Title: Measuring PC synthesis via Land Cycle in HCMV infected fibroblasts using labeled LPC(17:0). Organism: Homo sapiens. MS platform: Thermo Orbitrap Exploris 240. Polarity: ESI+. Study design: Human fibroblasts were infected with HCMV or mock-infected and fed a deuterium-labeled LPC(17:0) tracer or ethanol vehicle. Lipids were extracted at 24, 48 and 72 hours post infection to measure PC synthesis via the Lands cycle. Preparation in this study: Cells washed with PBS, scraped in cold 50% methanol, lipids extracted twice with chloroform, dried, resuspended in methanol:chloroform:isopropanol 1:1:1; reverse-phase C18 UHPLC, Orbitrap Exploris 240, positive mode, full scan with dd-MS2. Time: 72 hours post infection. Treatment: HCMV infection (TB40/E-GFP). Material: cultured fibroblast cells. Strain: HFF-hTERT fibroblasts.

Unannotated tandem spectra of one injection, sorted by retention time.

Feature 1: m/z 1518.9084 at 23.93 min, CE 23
* 159.0676 → 89
* 192.7727 → 98
* 202.0660 → 93
* 224.9442 → 89
* 241.4107 → 81
* 332.7608 → 92
* 398.9166 → 85
* 1031.6700 → 98
* 1289.9340 → 100

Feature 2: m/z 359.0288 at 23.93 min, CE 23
* 56.1609 → 95
* 61.8324 → 100
* 100.7747 → 79
* 116.6955 → 79
* 133.2543 → 78
* 140.4018 → 80
* 231.5551 → 82
* 239.2767 → 79
* 281.6657 → 76
* 289.4869 → 87

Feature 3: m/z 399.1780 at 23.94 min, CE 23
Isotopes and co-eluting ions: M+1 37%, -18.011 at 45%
* 77.0481 → 3
* 99.8526 → 2
* 218.1434 → 2
* 219.2792 → 2
* 275.0792 → 3
* 399.1778 → 100

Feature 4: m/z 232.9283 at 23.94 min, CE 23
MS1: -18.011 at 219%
* 88.9783 → 77
* 149.0627 → 60
* 156.1973 → 62
* 232.9281 → 100

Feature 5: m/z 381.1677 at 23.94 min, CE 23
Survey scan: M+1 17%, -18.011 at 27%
* 53.2914 → 7
* 57.4248 → 7
* 58.4195 → 6
* 80.6032 → 7
* 91.4886 → 6
* 101.1878 → 6
* 112.2716 → 6
* 131.6547 → 7
* 165.9764 → 7
* 381.1670 → 100

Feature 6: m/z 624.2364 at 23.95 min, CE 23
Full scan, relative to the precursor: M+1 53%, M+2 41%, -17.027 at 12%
* 91.9576 → 100
* 239.0951 → 96
* 264.0490 → 85
* 300.1604 → 87
* 528.6182 → 88

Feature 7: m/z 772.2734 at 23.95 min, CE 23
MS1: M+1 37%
* 82.8729 → 95
* 121.1608 → 74
* 173.1908 → 77
* 239.0944 → 100
* 317.2065 → 78
* 421.1021 → 83
* 523.0430 → 86
* 534.9942 → 83

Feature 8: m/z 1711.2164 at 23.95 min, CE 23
* 216.5157 → 95
* 273.5739 → 90
* 279.3506 → 83
* 385.7467 → 89
* 480.4109 → 90
* 543.0837 → 81
* 819.9189 → 95
* 1433.7059 → 100
* 1499.0924 → 89

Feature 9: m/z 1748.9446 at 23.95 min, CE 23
* 182.1282 → 73
* 251.1465 → 79
* 254.7308 → 75
* 499.2886 → 75
* 523.1357 → 88
* 533.8069 → 71
* 628.8857 → 79
* 637.0344 → 100

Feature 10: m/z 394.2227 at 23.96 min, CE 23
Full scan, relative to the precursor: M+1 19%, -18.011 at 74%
* 72.0759 → 87
* 88.0640 → 77
* 88.9782 → 85
* 101.0600 → 100

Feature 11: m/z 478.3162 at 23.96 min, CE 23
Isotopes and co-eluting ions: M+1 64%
* 103.9261 → 95
* 106.9925 → 88
* 117.8751 → 99
* 163.9766 → 95
* 324.3652 → 100

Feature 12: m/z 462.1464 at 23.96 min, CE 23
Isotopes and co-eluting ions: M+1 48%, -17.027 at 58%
* 130.0993 → 77
* 185.1862 → 85
* 189.9077 → 91
* 269.8696 → 100
* 331.0800 → 93
* 334.7736 → 88
* 390.7624 → 97

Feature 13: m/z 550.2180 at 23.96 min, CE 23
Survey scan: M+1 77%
* 108.0637 → 77
* 130.8747 → 100
* 226.8153 → 80
* 245.8897 → 83
* 415.1533 → 94
* 450.2784 → 77
* 514.9962 → 90
* 527.0029 → 88
* 528.0717 → 84
* 537.2353 → 84

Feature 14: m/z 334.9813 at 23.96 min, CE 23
* 63.7304 → 78
* 86.3617 → 76
* 89.4212 → 83
* 112.3696 → 88
* 116.5781 → 94
* 119.2428 → 86
* 193.0761 → 92
* 205.0237 → 100
* 258.4969 → 77
* 314.1926 → 86

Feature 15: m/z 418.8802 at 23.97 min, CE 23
* 217.8519 → 100
* 225.2551 → 97
* 255.9483 → 84
* 264.0642 → 85
* 387.3993 → 98
* 389.6754 → 89

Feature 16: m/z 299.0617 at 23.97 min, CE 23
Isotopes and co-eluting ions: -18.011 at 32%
* 78.0389 → 92
* 98.8934 → 85
* 277.7601 → 71
* 299.0625 → 100

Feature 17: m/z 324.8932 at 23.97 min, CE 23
* 50.3255 → 100
* 69.6564 → 86
* 80.6348 → 92
* 87.2607 → 86
* 119.2557 → 81
* 229.2966 → 97
* 245.5934 → 100

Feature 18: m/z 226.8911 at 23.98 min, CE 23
* 68.9561 → 71
* 90.9767 → 100
* 136.1609 → 78
* 191.1284 → 63

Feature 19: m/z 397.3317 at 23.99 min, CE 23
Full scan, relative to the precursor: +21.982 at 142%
* 63.9332 → 41
* 104.8746 → 32
* 200.1830 → 33
* 225.7402 → 34
* 239.9411 → 39
* 273.1242 → 36
* 350.1405 → 36
* 397.3307 → 100

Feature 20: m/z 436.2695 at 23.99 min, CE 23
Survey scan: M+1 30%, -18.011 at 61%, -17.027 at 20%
* 79.0057 → 80
* 79.9076 → 100
* 135.8207 → 94
* 142.1451 → 93
* 168.8477 → 85

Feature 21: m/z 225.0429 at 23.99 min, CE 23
* 50.9162 → 31
* 73.0506 → 35
* 152.0661 → 34
* 201.2051 → 39
* 225.0426 → 100

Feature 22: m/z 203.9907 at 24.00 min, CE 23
* 55.0823 → 15
* 120.0833 → 16
* 146.0141 → 13
* 203.9906 → 100

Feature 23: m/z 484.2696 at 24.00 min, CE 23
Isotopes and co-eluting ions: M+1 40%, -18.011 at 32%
* 89.8961 → 45
* 150.1549 → 45
* 310.6776 → 46
* 355.2045 → 47
* 421.9007 → 51
* 484.2759 → 100

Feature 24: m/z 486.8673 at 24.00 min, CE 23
* 99.9047 → 95
* 177.1552 → 100
* 211.1297 → 94
* 212.0594 → 96
* 220.1243 → 90
* 231.9644 → 88
* 303.7024 → 92
* 455.5038 → 97

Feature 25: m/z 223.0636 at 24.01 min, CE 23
* 145.4353 → 21
* 153.9791 → 24
* 223.0640 → 100

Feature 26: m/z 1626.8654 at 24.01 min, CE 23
* 190.6739 → 45
* 199.1901 → 42
* 203.0828 → 100
* 381.6693 → 45
* 402.0909 → 41
* 516.2792 → 44
* 556.6437 → 59
* 614.7996 → 45
* 641.5438 → 50
* 787.0184 → 45

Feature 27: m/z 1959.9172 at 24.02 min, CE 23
* 162.8541 → 93
* 428.0099 → 94
* 505.9596 → 94
* 1510.0676 → 99
* 1808.8331 → 100

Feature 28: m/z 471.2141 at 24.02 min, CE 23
* 53.0452 → 32
* 77.0089 → 31
* 139.1621 → 29
* 141.8403 → 28
* 439.4885 → 39
* 471.2148 → 100

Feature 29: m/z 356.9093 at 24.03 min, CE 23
* 60.3987 → 84
* 65.4013 → 86
* 120.2910 → 97
* 140.5889 → 85
* 207.1523 → 94
* 255.6185 → 100
* 322.2304 → 89

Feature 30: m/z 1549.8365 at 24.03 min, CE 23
* 163.5202 → 98
* 209.1050 → 78
* 239.1500 → 87
* 417.4275 → 100
* 1040.0411 → 96
